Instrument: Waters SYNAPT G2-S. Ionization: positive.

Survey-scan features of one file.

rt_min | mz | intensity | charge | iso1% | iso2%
16.72 | 495.038 | 5.6e2 | - | - | -
16.72 | 605.038 | 4.4e2 | - | - | -
16.73 | 603.035 | 5.0e2 | - | - | -
16.73 | 1192.031 | 4.1e2 | - | - | -
16.74 | 1194.019 | 4.9e2 | - | - | -
16.74 | 714.031 | 3.9e2 | - | - | -
16.74 | 715.023 | 6.7e2 | - | - | -
16.74 | 391.038 | 4.0e2 | - | - | -
16.76 | 333.320 | 5.4e2 | - | - | -
16.78 | 712.030 | 3.6e2 | - | - | -
16.80 | 1194.031 | 4.9e2 | - | - | -
16.81 | 711.033 | 5.9e2 | - | - | -
16.81 | 333.316 | 5.1e2 | - | - | -
16.82 | 338.034 | 6.2e2 | - | - | -
16.82 | 715.030 | 4.7e2 | - | - | -
16.82 | 340.030 | 4.2e2 | - | - | -
16.82 | 554.029 | 4.1e2 | - | - | -
16.82 | 336.036 | 4.0e2 | - | - | -
16.83 | 442.033 | 3.6e2 | - | - | -
16.84 | 1196.027 | 4.1e2 | - | - | -
16.84 | 607.029 | 6.6e2 | - | - | -
16.85 | 609.027 | 3.5e2 | - | - | -
16.85 | 150.106 | 4.0e2 | - | - | -
16.88 | 716.020 | 3.8e2 | - | - | -
16.88 | 505.024 | 3.6e2 | - | - | -
16.91 | 552.031 | 4.0e2 | - | - | -
16.92 | 473.240 | 5.6e2 | - | - | -
16.93 | 333.315 | 3.9e2 | - | - | -
16.93 | 415.189 | 5.6e2 | 1 | 31 | -
16.93 | 450.024 | 5.1e2 | - | - | -
16.94 | 495.039 | 4.9e2 | - | - | -
16.94 | 415.191 | 4.7e2 | 1 | 36 | -
16.94 | 338.033 | 4.6e2 | - | - | -
16.94 | 605.029 | 6.1e2 | - | - | -
16.95 | 391.035 | 4.3e2 | - | - | -
16.96 | 605.032 | 5.4e2 | - | - | -
16.99 | 714.023 | 4.6e2 | - | - | -
16.99 | 393.030 | 4.3e2 | - | - | -
17.02 | 713.028 | 5.3e2 | - | - | -
17.02 | 301.270 | 4.6e2 | - | - | -
17.05 | 360.344 | 4.3e2 | - | - | -
17.06 | 788.439 | 3.6e2 | 1 | 33 | -
17.06 | 495.038 | 4.1e2 | - | - | -
17.07 | 920.515 | 7.3e2 | - | - | -
17.07 | 713.031 | 6.3e2 | 1 | 37 | -
17.07 | 876.485 | 4.8e2 | 1 | 44 | 22
17.07 | 832.463 | 5.2e2 | 1 | 43 | -
17.07 | 557.320 | 4.9e2 | - | - | -
17.12 | 964.534 | 5.4e2 | - | - | -
17.12 | 557.314 | 4.3e2 | - | - | -
17.13 | 579.832 | 4.6e2 | - | - | -
17.13 | 1194.027 | 4.1e2 | - | - | -
17.13 | 755.427 | 6.7e2 | 2 | 64 | -
17.13 | 605.033 | 5.7e2 | - | - | -
17.13 | 601.844 | 5.6e2 | 2 | 66 | -
17.13 | 338.033 | 5.5e2 | - | - | -
17.13 | 535.305 | 4.1e2 | - | - | -
17.14 | 711.032 | 6.4e2 | 1 | 67 | -
17.14 | 624.356 | 4.7e2 | - | - | -
17.14 | 450.027 | 4.1e2 | - | - | -
17.14 | 393.030 | 3.7e2 | - | - | -
17.14 | 1096.608 | 3.8e2 | - | - | -
17.14 | 1008.559 | 3.5e2 | 1 | 63 | -
17.15 | 609.027 | 4.3e2 | - | - | -
17.15 | 1196.023 | 3.7e2 | - | - | -
17.16 | 763.437 | 4.1e2 | - | - | -
17.16 | 603.034 | 3.9e2 | - | - | -
17.17 | 662.032 | 3.6e2 | - | - | -
17.17 | 554.029 | 4.4e2 | - | - | -
17.17 | 1198.021 | 3.8e2 | - | - | -
17.17 | 660.032 | 4.4e2 | - | - | -
17.18 | 150.105 | 4.3e2 | - | - | -
17.18 | 495.035 | 4.7e2 | - | - | -
17.18 | 442.041 | 4.6e2 | - | - | -
17.18 | 715.025 | 4.6e2 | - | - | -
17.18 | 653.873 | 3.7e2 | - | - | -
17.19 | 713.033 | 5.6e2 | - | - | -
17.19 | 552.028 | 3.6e2 | - | - | -
17.19 | 763.934 | 4.4e2 | - | - | -
17.20 | 661.365 | 4.4e2 | 2 | 46 | -
17.21 | 607.031 | 5.6e2 | - | - | -
17.21 | 653.374 | 4.1e2 | - | - | -
17.21 | 697.396 | 5.0e2 | - | - | -
17.22 | 391.034 | 5.0e2 | - | - | -
17.22 | 719.407 | 4.6e2 | 2 | 58 | -
17.22 | 658.031 | 4.6e2 | - | - | -
17.22 | 741.419 | 4.3e2 | - | - | -
17.22 | 552.034 | 3.6e2 | - | - | -
17.22 | 675.388 | 4.2e2 | 2 | 85 | -
17.22 | 660.030 | 3.8e2 | - | - | -
17.22 | 568.318 | 3.7e2 | 1 | 39 | -
17.22 | 714.030 | 3.7e2 | - | - | -
17.23 | 304.284 | 6.6e2 | - | - | -
17.23 | 697.892 | 5.8e2 | - | - | -
17.23 | 656.369 | 7.2e2 | 1 | 40 | -
17.23 | 745.417 | 5.5e2 | 1 | 44 | -
17.25 | 612.343 | 5.4e2 | - | - | -
17.25 | 833.457 | 4.3e2 | 1 | 70 | -
17.26 | 777.439 | 5.3e2 | 1 | 33 | -
17.26 | 1184.639 | 4.8e2 | - | - | -
17.26 | 513.293 | 6.7e2 | 2 | 82 | -
17.26 | 460.760 | 3.7e2 | - | - | -
17.29 | 636.856 | 3.9e2 | 2 | 63 | -
17.29 | 1185.658 | 6.3e2 | 1 | 40 | -
17.29 | 534.228 | 6.2e2 | - | - | -
17.29 | 833.468 | 5.6e2 | - | - | -
17.30 | 230.236 | 6.4e2 | - | - | -
17.30 | 495.037 | 4.7e2 | - | - | -
17.30 | 1141.634 | 4.4e2 | - | - | -
17.30 | 482.772 | 3.8e2 | - | - | -
17.30 | 1097.608 | 6.6e2 | - | - | -
17.30 | 1009.567 | 5.3e2 | - | - | -
17.30 | 1053.586 | 5.3e2 | 1 | 33 | -
17.30 | 469.273 | 5.2e2 | - | - | -
17.30 | 734.922 | 4.1e2 | - | - | -
17.30 | 580.338 | 3.7e2 | - | - | -
17.30 | 371.309 | 7.3e2 | 1 | 36 | -
17.30 | 535.809 | 6.4e2 | - | - | -
17.30 | 741.924 | 3.7e2 | - | - | -
17.31 | 1140.629 | 7.4e2 | - | - | -
17.33 | 301.269 | 4.6e2 | - | - | -
17.33 | 713.030 | 6.6e2 | - | - | -
17.33 | 646.876 | 5.1e2 | - | - | -
17.35 | 733.923 | 6.1e2 | - | - | -
17.35 | 920.518 | 5.3e2 | - | - | -
17.35 | 674.472 | 3.8e2 | - | - | -
17.36 | 442.038 | 4.6e2 | - | - | -
17.36 | 700.385 | 5.0e2 | - | - | -
17.36 | 711.033 | 4.9e2 | - | - | -
17.37 | 832.455 | 6.1e2 | - | - | -
17.37 | 552.030 | 4.5e2 | - | - | -
17.37 | 744.415 | 4.3e2 | - | - | -
17.37 | 513.297 | 4.1e2 | - | - | -
17.38 | 607.030 | 6.0e2 | - | - | -
17.38 | 677.372 | 4.8e2 | 2 | 81 | -
17.39 | 733.926 | 4.0e2 | - | - | -
17.39 | 601.845 | 6.8e2 | - | - | -
17.39 | 655.362 | 3.7e2 | - | - | -
17.39 | 699.380 | 3.6e2 | - | - | -
17.40 | 1184.653 | 3.8e2 | - | - | -
17.40 | 755.421 | 4.3e2 | - | - | -
17.40 | 605.035 | 4.2e2 | - | - | -
17.40 | 445.031 | 3.7e2 | - | - | -
17.40 | 646.375 | 5.1e2 | - | - | -
17.40 | 655.356 | 4.3e2 | 2 | 125 | -
17.41 | 557.315 | 4.9e2 | - | - | -
17.41 | 711.028 | 4.2e2 | - | - | -
17.41 | 624.358 | 4.2e2 | 2 | 46 | -
17.41 | 589.318 | 3.7e2 | - | - | -
17.42 | 605.031 | 6.4e2 | - | - | -
17.42 | 633.850 | 4.9e2 | - | - | -
17.42 | 338.034 | 4.5e2 | - | - | -
17.43 | 712.412 | 6.3e2 | - | - | -
17.43 | 655.363 | 5.9e2 | - | - | -
17.43 | 557.320 | 5.8e2 | - | - | -
17.43 | 699.885 | 5.2e2 | - | - | -
17.43 | 442.039 | 4.6e2 | - | - | -
17.44 | 633.348 | 6.4e2 | 2 | 78 | -
17.44 | 589.322 | 6.6e2 | 2 | 78 | -
17.44 | 715.028 | 5.0e2 | - | - | -
17.44 | 567.311 | 3.9e2 | - | - | -
17.45 | 690.396 | 7.1e2 | - | - | -
17.45 | 655.861 | 4.2e2 | - | - | -
17.45 | 611.834 | 6.5e2 | 2 | 55 | -
17.46 | 733.416 | 6.5e2 | - | - | -
17.46 | 711.894 | 4.5e2 | 1 | 33 | -
17.46 | 444.030 | 7.1e2 | - | - | -
17.46 | 733.909 | 3.7e2 | - | - | -
17.47 | 744.417 | 4.0e2 | - | - | -
17.47 | 579.330 | 3.8e2 | - | - | -
17.48 | 605.031 | 5.9e2 | - | - | -
17.48 | 713.034 | 5.6e2 | - | - | -
17.48 | 495.039 | 4.8e2 | - | - | -
17.48 | 304.285 | 4.7e2 | - | - | -
17.49 | 579.337 | 5.7e2 | - | - | -
17.49 | 611.840 | 3.5e2 | - | - | -
17.50 | 646.371 | 5.3e2 | - | - | -
17.50 | 733.417 | 5.0e2 | - | - | -
17.51 | 503.022 | 4.4e2 | - | - | -
17.51 | 601.847 | 5.0e2 | - | - | -
17.51 | 611.340 | 4.9e2 | 1 | 44 | -
17.52 | 733.921 | 4.0e2 | 2 | 71 | -
17.52 | 269.254 | 4.4e2 | - | - | -
17.52 | 711.032 | 4.2e2 | - | - | -
17.52 | 623.851 | 3.8e2 | - | - | -
17.53 | 623.362 | 5.0e2 | - | - | -
17.53 | 579.329 | 4.9e2 | - | - | -
17.53 | 442.040 | 3.7e2 | - | - | -
17.53 | 876.480 | 3.6e2 | - | - | -
17.53 | 550.034 | 3.5e2 | - | - | -
17.54 | 690.395 | 4.6e2 | - | - | -
17.56 | 711.412 | 5.1e2 | - | - | -
17.56 | 360.344 | 4.6e2 | - | - | -
17.59 | 601.345 | 4.9e2 | - | - | -
17.59 | 733.915 | 4.6e2 | - | - | -
17.59 | 623.858 | 4.9e2 | - | - | -
17.59 | 340.031 | 3.6e2 | - | - | -
17.60 | 715.027 | 4.1e2 | - | - | -
17.61 | 645.877 | 5.1e2 | - | - | -
17.61 | 717.024 | 3.8e2 | - | - | -
17.64 | 711.907 | 5.8e2 | - | - | -
17.64 | 340.030 | 3.7e2 | - | - | -
17.64 | 733.418 | 3.7e2 | - | - | -
17.64 | 690.395 | 3.7e2 | 2 | 68 | -
17.65 | 304.287 | 3.6e2 | - | - | -
17.65 | 338.034 | 5.1e2 | - | - | -
17.66 | 448.024 | 6.2e2 | - | - | -
17.66 | 623.861 | 3.7e2 | - | - | -
17.67 | 714.031 | 3.6e2 | - | - | -
17.67 | 660.030 | 3.6e2 | - | - | -
17.68 | 733.920 | 4.0e2 | - | - | -
17.69 | 360.347 | 3.6e2 | - | - | -
17.69 | 711.395 | 5.4e2 | - | - | -
17.70 | 495.040 | 4.1e2 | - | - | -
17.70 | 503.020 | 4.1e2 | - | - | -
17.70 | 340.028 | 3.6e2 | - | - | -
17.71 | 713.026 | 4.7e2 | - | - | -
17.71 | 609.329 | 4.2e2 | - | - | -
17.72 | 556.799 | 4.1e2 | - | - | -
17.72 | 360.341 | 3.9e2 | - | - | -
17.72 | 713.034 | 4.8e2 | - | - | -
17.72 | 556.791 | 4.5e2 | - | - | -
17.73 | 534.781 | 4.1e2 | 2 | 46 | -
17.73 | 554.027 | 4.0e2 | - | - | -
17.74 | 689.891 | 6.5e2 | - | - | -
17.74 | 733.915 | 4.1e2 | - | - | -
17.74 | 587.316 | 3.7e2 | - | - | -
17.75 | 645.864 | 6.9e2 | 1 | 24 | -
17.79 | 301.269 | 3.7e2 | - | - | -
17.80 | 275.244 | 4.9e2 | - | - | -
17.80 | 832.457 | 4.3e2 | - | - | -
17.82 | 601.341 | 5.1e2 | - | - | -
17.82 | 715.024 | 4.4e2 | - | - | -
17.82 | 623.862 | 4.4e2 | - | - | -
17.82 | 711.400 | 6.9e2 | 1 | 47 | -
17.83 | 690.395 | 4.6e2 | - | - | -
17.83 | 182.181 | 4.4e2 | - | - | -
17.83 | 340.031 | 3.6e2 | - | - | -
17.84 | 623.855 | 4.5e2 | - | - | -
17.84 | 711.036 | 4.1e2 | - | - | -
17.86 | 733.414 | 4.5e2 | 2 | 84 | -
17.86 | 338.034 | 3.8e2 | - | - | -
17.86 | 689.888 | 6.8e2 | - | - | -
17.86 | 623.860 | 6.1e2 | 2 | 43 | -
17.86 | 712.034 | 4.0e2 | - | - | -
17.86 | 340.030 | 4.0e2 | - | - | -
17.86 | 1194.024 | 3.7e2 | - | - | -
17.87 | 646.365 | 4.5e2 | - | - | -
17.87 | 393.031 | 4.3e2 | - | - | -
17.87 | 668.389 | 4.0e2 | - | - | -
17.87 | 601.347 | 4.9e2 | 2 | 102 | -
17.88 | 360.347 | 5.4e2 | - | - | -
17.88 | 557.320 | 4.3e2 | - | - | -
17.89 | 713.029 | 5.7e2 | - | - | -
17.89 | 733.924 | 3.6e2 | - | - | -
17.90 | 620.256 | 5.1e2 | 1 | 38 | -
17.90 | 658.034 | 4.7e2 | - | - | -
17.90 | 230.237 | 5.6e2 | - | - | -
17.91 | 711.029 | 4.4e2 | - | - | -
17.91 | 391.034 | 4.0e2 | - | - | -
17.92 | 495.038 | 5.2e2 | - | - | -
17.92 | 338.035 | 3.9e2 | - | - | -
17.92 | 620.260 | 5.9e2 | - | - | -
17.92 | 338.031 | 3.6e2 | - | - | -
17.94 | 503.025 | 4.9e2 | - | - | -
17.95 | 620.263 | 4.7e2 | - | - | -
17.95 | 605.030 | 5.8e2 | 1 | 35 | -
17.98 | 623.856 | 6.1e2 | - | - | -
17.98 | 214.242 | 6.0e2 | - | - | -
17.98 | 268.252 | 6.7e2 | - | - | -
18.01 | 284.318 | 4.6e2 | - | - | -
18.02 | 1196.026 | 4.0e2 | - | - | -
18.02 | 601.350 | 6.3e2 | - | - | -
18.02 | 503.027 | 4.8e2 | - | - | -
18.03 | 182.183 | 4.3e2 | - | - | -
18.03 | 715.025 | 4.7e2 | - | - | -
18.03 | 713.022 | 4.4e2 | - | - | -
18.03 | 311.100 | 4.3e2 | - | - | -
18.04 | 733.920 | 4.8e2 | - | - | -
18.04 | 601.842 | 5.1e2 | - | - | -
18.04 | 660.029 | 4.3e2 | - | - | -
18.04 | 712.405 | 3.9e2 | - | - | -
18.05 | 733.413 | 6.8e2 | - | - | -
18.05 | 646.370 | 5.9e2 | 2 | 52 | -
18.05 | 741.421 | 4.0e2 | 2 | 72 | -
18.06 | 440.246 | 4.7e2 | - | - | -
18.06 | 763.429 | 4.5e2 | - | - | -
18.06 | 198.981 | 4.3e2 | - | - | -
18.06 | 667.389 | 7.2e2 | - | - | -
18.06 | 712.409 | 5.6e2 | - | - | -
18.06 | 741.922 | 4.8e2 | - | - | -
18.07 | 423.219 | 6.2e2 | - | - | -
18.07 | 319.266 | 5.1e2 | - | - | -
18.07 | 719.407 | 4.8e2 | - | - | -
18.07 | 442.037 | 4.1e2 | - | - | -
18.07 | 660.033 | 3.9e2 | - | - | -
18.07 | 700.387 | 3.6e2 | - | - | -
18.08 | 579.331 | 5.6e2 | 2 | 60 | -
18.08 | 697.394 | 3.8e2 | - | - | -
18.08 | 336.294 | 4.5e2 | - | - | -
18.08 | 182.182 | 3.7e2 | - | - | -
18.09 | 733.415 | 5.8e2 | - | - | -
18.09 | 557.315 | 5.0e2 | - | - | -
18.09 | 719.413 | 4.0e2 | 2 | 60 | -
18.09 | 1184.657 | 3.6e2 | 1 | 59 | -
18.09 | 713.029 | 6.4e2 | - | - | -
18.10 | 876.488 | 6.8e2 | - | - | -
18.10 | 668.384 | 6.8e2 | 2 | 41 | -
18.10 | 340.030 | 3.7e2 | - | - | -
18.10 | 788.438 | 4.4e2 | - | - | -
18.10 | 1194.027 | 4.1e2 | - | - | -
18.11 | 920.509 | 3.8e2 | - | - | -
18.11 | 733.915 | 4.9e2 | - | - | -
18.12 | 711.908 | 5.2e2 | - | - | -
18.12 | 240.221 | 3.9e2 | - | - | -
18.13 | 876.496 | 4.2e2 | - | - | -
18.13 | 832.463 | 4.7e2 | - | - | -
18.13 | 631.359 | 3.6e2 | - | - | -
18.13 | 448.028 | 6.7e2 | - | - | -
18.13 | 150.105 | 4.3e2 | - | - | -
18.14 | 653.371 | 3.8e2 | - | - | -
18.15 | 393.032 | 4.2e2 | - | - | -
18.15 | 653.867 | 5.1e2 | - | - | -
18.16 | 503.025 | 4.8e2 | - | - | -
18.17 | 609.027 | 3.6e2 | - | - | -
18.17 | 713.026 | 7.2e2 | - | - | -
18.17 | 712.032 | 3.7e2 | - | - | -
18.18 | 607.030 | 5.6e2 | - | - | -
18.18 | 662.023 | 3.7e2 | - | - | -
18.18 | 645.872 | 6.3e2 | - | - | -
18.18 | 440.248 | 3.8e2 | - | - | -
18.19 | 668.376 | 4.0e2 | - | - | -
18.19 | 741.416 | 4.0e2 | - | - | -
18.20 | 230.238 | 5.6e2 | - | - | -
18.20 | 667.886 | 5.4e2 | - | - | -
18.20 | 552.033 | 4.4e2 | - | - | -
18.21 | 329.302 | 5.3e2 | - | - | -
18.21 | 711.035 | 5.2e2 | - | - | -
18.21 | 623.348 | 3.9e2 | - | - | -
18.22 | 713.031 | 6.1e2 | - | - | -
18.22 | 711.398 | 4.1e2 | - | - | -
18.22 | 340.031 | 3.7e2 | - | - | -
18.24 | 338.034 | 4.0e2 | - | - | -
18.24 | 689.396 | 4.6e2 | - | - | -
18.25 | 391.033 | 3.7e2 | - | - | -
18.26 | 605.029 | 4.8e2 | - | - | -
18.28 | 660.027 | 4.1e2 | - | - | -
18.29 | 645.863 | 3.7e2 | 2 | 50 | -
18.30 | 380.316 | 5.6e2 | - | - | -
18.30 | 607.034 | 4.1e2 | - | - | -
18.30 | 442.037 | 5.4e2 | - | - | -
18.32 | 338.033 | 4.4e2 | - | - | -
18.33 | 380.319 | 5.2e2 | - | - | -
18.33 | 605.033 | 5.8e2 | - | - | -
18.34 | 667.880 | 4.6e2 | - | - | -
18.34 | 503.028 | 4.8e2 | - | - | -
18.34 | 904.648 | 4.0e2 | - | - | -
18.35 | 240.220 | 3.6e2 | - | - | -
18.35 | 393.031 | 4.5e2 | - | - | -
18.35 | 380.314 | 3.9e2 | - | - | -
18.37 | 645.360 | 3.9e2 | - | - | -
18.37 | 601.342 | 3.8e2 | - | - | -
18.38 | 667.382 | 5.0e2 | - | - | -
18.39 | 658.032 | 3.9e2 | - | - | -
18.40 | 495.039 | 4.3e2 | - | - | -
18.40 | 391.035 | 3.7e2 | - | - | -
18.40 | 715.027 | 4.7e2 | - | - | -
18.42 | 442.038 | 4.6e2 | - | - | -
18.42 | 230.237 | 4.3e2 | - | - | -
18.43 | 552.035 | 4.2e2 | - | - | -
18.43 | 330.304 | 4.5e2 | - | - | -
18.43 | 1194.025 | 4.3e2 | - | - | -
18.44 | 268.250 | 7.0e2 | - | - | -
18.49 | 393.031 | 3.9e2 | - | - | -
18.49 | 150.106 | 3.8e2 | - | - | -
18.49 | 407.316 | 7.0e2 | - | - | -
18.50 | 301.271 | 3.7e2 | - | - | -
18.52 | 326.363 | 4.5e2 | - | - | -
18.52 | 495.036 | 3.7e2 | - | - | -
18.52 | 658.032 | 3.7e2 | - | - | -
18.53 | 660.037 | 3.8e2 | - | - | -
18.56 | 711.033 | 5.7e2 | - | - | -
18.56 | 713.028 | 5.3e2 | 1 | 40 | -
18.57 | 712.031 | 4.3e2 | - | - | -
18.57 | 904.654 | 4.1e2 | - | - | -
18.58 | 713.035 | 5.0e2 | - | - | -
18.58 | 552.032 | 3.6e2 | 1 | 32 | -
18.59 | 246.209 | 5.7e2 | - | - | -
18.60 | 714.026 | 4.0e2 | - | - | -
18.61 | 230.236 | 4.8e2 | - | - | -
18.62 | 268.250 | 4.4e2 | - | - | -
18.62 | 503.026 | 4.3e2 | - | - | -
18.62 | 495.039 | 3.7e2 | - | - | -
18.62 | 240.221 | 3.9e2 | - | - | -
18.63 | 667.380 | 3.6e2 | - | - | -
18.63 | 715.030 | 4.1e2 | - | - | -
18.64 | 605.037 | 4.0e2 | - | - | -
18.67 | 607.030 | 4.8e2 | - | - | -
18.67 | 660.030 | 3.6e2 | - | - | -
18.70 | 448.029 | 6.2e2 | - | - | -
